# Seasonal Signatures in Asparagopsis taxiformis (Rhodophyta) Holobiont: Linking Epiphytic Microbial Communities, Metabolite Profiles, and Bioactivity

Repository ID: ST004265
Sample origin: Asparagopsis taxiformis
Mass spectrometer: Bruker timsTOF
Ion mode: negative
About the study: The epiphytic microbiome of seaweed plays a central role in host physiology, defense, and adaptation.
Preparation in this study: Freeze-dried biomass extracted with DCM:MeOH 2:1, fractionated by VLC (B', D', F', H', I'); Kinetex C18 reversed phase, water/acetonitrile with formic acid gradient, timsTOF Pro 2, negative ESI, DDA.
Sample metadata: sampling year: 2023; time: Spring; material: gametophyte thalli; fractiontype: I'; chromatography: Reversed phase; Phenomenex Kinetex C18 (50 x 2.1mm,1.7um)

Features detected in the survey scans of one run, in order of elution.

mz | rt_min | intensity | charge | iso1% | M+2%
140.979 | 0.21 | 1.2e3 | - | - | -
322.864 | 0.28 | 1.2e3 | - | - | -
280.875 | 0.31 | 1.2e3 | - | - | -
310.879 | 0.31 | 1.2e3 | - | - | -
146.973 | 0.54 | 2.2e3 | - | - | -
433.064 | 0.57 | 2.1e3 | - | - | -
259.017 | 0.60 | 2.2e3 | - | - | -
459.017 | 0.60 | 2.0e3 | - | - | -
294.689 | 0.60 | 1.7e3 | - | - | -
503.026 | 0.60 | 1.7e3 | - | - | -
172.995 | 0.63 | 2.2e3 | - | - | -
198.840 | 0.63 | 1.4e3 | - | - | -
289.009 | 0.66 | 2.0e3 | - | - | -
332.983 | 0.66 | 1.9e3 | - | - | -
288.014 | 0.68 | 2.1e3 | - | - | -
274.994 | 0.68 | 1.7e3 | - | - | -
168.947 | 0.79 | 1.9e3 | - | - | -
718.317 | 0.96 | 1.4e3 | - | - | -
255.233 | 1.25 | 1.3e3 | - | - | -
256.892 | 1.37 | 1.3e3 | - | - | -
256.892 | 1.83 | 2.3e3 | - | - | -
322.864 | 1.85 | 1.8e3 | - | - | -
255.234 | 1.99 | 1.1e3 | - | - | -
306.898 | 2.18 | 1.4e3 | - | - | -
255.234 | 2.21 | 1.3e3 | - | - | -
280.905 | 2.26 | 2.1e3 | - | - | -
346.878 | 2.26 | 1.6e3 | - | - | -
428.827 | 2.28 | 1.3e3 | - | - | -
297.887 | 2.33 | 1.2e3 | - | - | -
148.962 | 2.43 | 1.5e3 | - | - | -
262.908 | 2.43 | 1.1e3 | - | - | -
198.954 | 2.45 | 1.5e3 | - | - | -
140.966 | 2.45 | 1.4e3 | - | - | -
294.904 | 2.54 | 1.3e3 | - | - | -
198.954 | 2.62 | 1.4e3 | - | - | -
262.909 | 2.64 | 1.2e3 | - | - | -
350.870 | 2.71 | 1.3e3 | - | - | -
140.966 | 2.76 | 1.1e3 | - | - | -
308.884 | 2.79 | 1.3e3 | - | - | -
202.027 | 2.81 | 1.1e3 | - | - | -
330.873 | 2.86 | 1.4e3 | - | - | -
255.233 | 2.86 | 1.3e3 | - | - | -
176.937 | 2.86 | 1.2e3 | - | - | -
350.870 | 2.90 | 1.2e3 | - | - | -
280.903 | 3.09 | 1.6e3 | - | - | -
428.828 | 3.14 | 1.4e3 | - | - | -
140.966 | 3.21 | 1.4e3 | - | - | -
300.896 | 3.27 | 1.2e3 | - | - | -
346.877 | 3.43 | 1.2e3 | - | - | -
140.966 | 3.46 | 1.3e3 | - | - | -
388.835 | 3.52 | 1.9e3 | - | - | -
428.828 | 3.52 | 1.3e3 | - | - | -
346.847 | 3.55 | 1.1e3 | - | - | -
198.954 | 3.57 | 1.4e3 | - | - | -
330.873 | 3.62 | 1.4e3 | - | - | -
206.938 | 3.64 | 1.4e3 | - | - | -
364.874 | 3.67 | 1.3e3 | - | - | -
140.978 | 3.69 | 1.3e3 | - | - | -
255.233 | 3.74 | 1.2e3 | - | - | -
346.848 | 3.76 | 1.4e3 | - | - | -
338.861 | 3.79 | 1.3e3 | - | - | -
312.904 | 3.84 | 1.6e3 | - | - | -
198.954 | 3.84 | 1.2e3 | - | - | -
256.892 | 3.84 | 1.1e3 | - | - | -
255.234 | 3.86 | 1.2e3 | - | - | -
206.939 | 3.88 | 1.4e3 | - | - | -
280.902 | 3.88 | 1.3e3 | - | - | -
310.878 | 3.88 | 1.2e3 | - | - | -
300.896 | 3.89 | 1.8e3 | - | - | -
264.926 | 3.98 | 1.8e3 | - | - | -
330.874 | 3.98 | 1.4e3 | - | - | -
358.860 | 4.01 | 1.3e3 | - | - | -
270.943 | 4.01 | 1.1e3 | - | - | -
361.867 | 4.03 | 2.0e3 | - | - | -
494.799 | 4.03 | 1.3e3 | - | - | -
410.826 | 4.03 | 1.2e3 | - | - | -
312.904 | 4.05 | 1.6e3 | - | - | -
280.903 | 4.05 | 1.5e3 | - | - | -
308.884 | 4.08 | 2.0e3 | - | - | -
198.954 | 4.15 | 1.3e3 | - | - | -
341.870 | 4.18 | 1.6e3 | - | - | -
280.901 | 4.24 | 1.3e3 | - | - | -
262.908 | 4.32 | 2.0e3 | - | - | -
193.051 | 4.32 | 1.5e3 | - | - | -
116.951 | 4.36 | 2.3e3 | - | - | -
370.890 | 4.36 | 1.4e3 | - | - | -
417.858 | 4.44 | 1.4e3 | - | - | -
450.820 | 4.49 | 1.2e3 | - | - | -
352.895 | 4.51 | 1.1e3 | - | - | -
364.875 | 4.53 | 2.0e3 | - | - | -
206.939 | 4.54 | 1.5e3 | - | - | -
352.865 | 4.54 | 1.2e3 | - | - | -
414.849 | 4.58 | 1.6e3 | - | - | -
388.836 | 4.60 | 1.2e3 | - | - | -
311.893 | 4.63 | 1.9e3 | - | - | -
327.125 | 4.65 | 1.9e3 | - | - | -
310.936 | 4.68 | 1.5e3 | - | - | -
376.908 | 4.70 | 1.2e3 | - | - | -
344.879 | 4.73 | 2.3e3 | - | - | -
370.891 | 4.73 | 1.1e3 | - | - | -
414.684 | 4.75 | 1.5e3 | - | - | -
241.075 | 4.82 | 1.2e3 | - | - | -
352.865 | 4.84 | 1.2e3 | - | - | -
410.826 | 4.84 | 1.2e3 | - | - | -
411.114 | 4.91 | 1.9e3 | - | - | -
100.973 | 4.91 | 1.5e3 | - | - | -
194.063 | 4.92 | 2.2e3 | - | - | -
144.965 | 5.03 | 1.9e3 | - | - | -
264.926 | 5.04 | 1.2e3 | - | - | -
397.862 | 5.08 | 1.4e3 | - | - | -
299.045 | 5.09 | 2.0e3 | - | - | -
325.109 | 5.09 | 1.8e3 | - | - | -
376.908 | 5.09 | 1.2e3 | - | - | -
411.113 | 5.15 | 2.0e3 | - | - | -
308.884 | 5.16 | 1.5e3 | - | - | -
301.053 | 5.31 | 2.1e3 | - | - | -
310.936 | 5.33 | 1.4e3 | - | - | -
417.857 | 5.33 | 1.3e3 | - | - | -
450.643 | 5.37 | 1.7e3 | - | - | -
586.140 | 5.43 | 2.0e3 | - | - | -
546.148 | 5.43 | 1.6e3 | - | - | -
498.128 | 5.43 | 1.4e3 | - | - | -
500.125 | 5.43 | 1.3e3 | - | - | -
421.123 | 5.49 | 2.1e3 | - | - | -
116.951 | 5.49 | 1.8e3 | - | - | -
246.931 | 5.59 | 2.2e3 | - | - | -
184.968 | 5.59 | 1.3e3 | - | - | -
536.585 | 5.60 | 2.3e3 | - | - | -
544.578 | 5.60 | 1.8e3 | - | - | -
308.885 | 5.65 | 1.3e3 | - | - | -
414.849 | 5.69 | 1.3e3 | - | - | -
372.862 | 5.72 | 1.5e3 | - | - | -
361.868 | 5.74 | 1.3e3 | - | - | -
264.926 | 5.74 | 1.1e3 | - | - | -
300.897 | 5.77 | 1.2e3 | - | - | -
270.943 | 5.79 | 2.1e3 | - | - | -
606.781 | 5.81 | 1.5e3 | - | - | -
540.809 | 5.83 | 1.3e3 | - | - | -
458.830 | 5.84 | 1.4e3 | - | - | -
367.884 | 5.86 | 2.0e3 | - | - | -
397.861 | 5.88 | 2.1e3 | - | - | -
562.800 | 5.88 | 1.3e3 | - | - | -
450.820 | 5.91 | 1.2e3 | - | - | -
311.893 | 5.93 | 2.3e3 | - | - | -
540.812 | 5.93 | 1.1e3 | - | - | -
246.943 | 5.96 | 1.6e3 | - | - | -
246.900 | 5.98 | 1.3e3 | - | - | -
264.926 | 5.98 | 1.0e3 | - | - | -
184.968 | 6.00 | 1.6e3 | - | - | -
416.900 | 6.01 | 1.4e3 | - | - | -
425.845 | 6.01 | 1.3e3 | - | - | -
204.971 | 6.03 | 1.8e3 | - | - | -
447.135 | 6.07 | 2.1e3 | - | - | -
401.871 | 6.08 | 1.4e3 | - | - | -
310.936 | 6.12 | 1.9e3 | - | - | -
450.841 | 6.12 | 1.5e3 | - | - | -
606.781 | 6.14 | 1.4e3 | - | - | -
522.808 | 6.15 | 1.7e3 | - | - | -
718.317 | 6.17 | 1.1e3 | - | - | -
204.971 | 6.19 | 1.8e3 | - | - | -
540.811 | 6.24 | 1.6e3 | - | - | -
374.118 | 6.28 | 2.3e3 | - | - | -
372.119 | 6.28 | 1.9e3 | - | - | -
246.899 | 6.28 | 1.5e3 | - | - | -
117.929 | 6.30 | 2.0e3 | - | - | -
612.798 | 6.32 | 2.3e3 | - | - | -
376.907 | 6.34 | 2.3e3 | - | - | -
166.958 | 6.36 | 2.2e3 | - | - | -
241.218 | 6.37 | 1.7e3 | - | - | -
352.865 | 6.49 | 2.2e3 | - | - | -
286.891 | 6.53 | 1.3e3 | - | - | -
467.091 | 6.60 | 1.9e3 | - | - | -
423.141 | 6.62 | 2.1e3 | - | - | -
429.156 | 6.67 | 2.1e3 | - | - | -
447.167 | 6.67 | 2.0e3 | - | - | -
236.106 | 6.67 | 1.4e3 | - | - | -
465.093 | 6.69 | 2.0e3 | - | - | -
403.177 | 6.69 | 1.8e3 | - | - | -
144.965 | 6.71 | 1.2e3 | - | - | -
263.133 | 6.74 | 2.1e3 | - | - | -
612.798 | 6.74 | 2.0e3 | - | - | -
288.888 | 6.74 | 1.7e3 | - | - | -
456.835 | 6.76 | 1.6e3 | - | - | -
561.255 | 6.80 | 2.1e3 | - | - | -
546.826 | 6.80 | 1.6e3 | - | - | -
434.846 | 6.83 | 1.8e3 | - | - | -
144.976 | 6.85 | 2.1e3 | - | - | -
246.899 | 6.85 | 1.7e3 | - | - | -
500.816 | 6.85 | 1.5e3 | - | - | -
269.213 | 6.87 | 1.1e3 | - | - | -
351.162 | 6.89 | 2.3e3 | - | - | -
352.865 | 6.89 | 1.8e3 | - | - | -
457.127 | 6.89 | 1.7e3 | - | - | -
194.906 | 6.91 | 2.0e3 | - | - | -
144.965 | 6.99 | 1.5e3 | - | - | -
274.182 | 7.01 | 2.2e3 | - | - | -
525.223 | 7.04 | 2.1e3 | - | - | -
683.232 | 7.06 | 2.3e3 | - | - | -
615.227 | 7.06 | 1.9e3 | - | - | -
657.208 | 7.06 | 1.6e3 | - | - | -
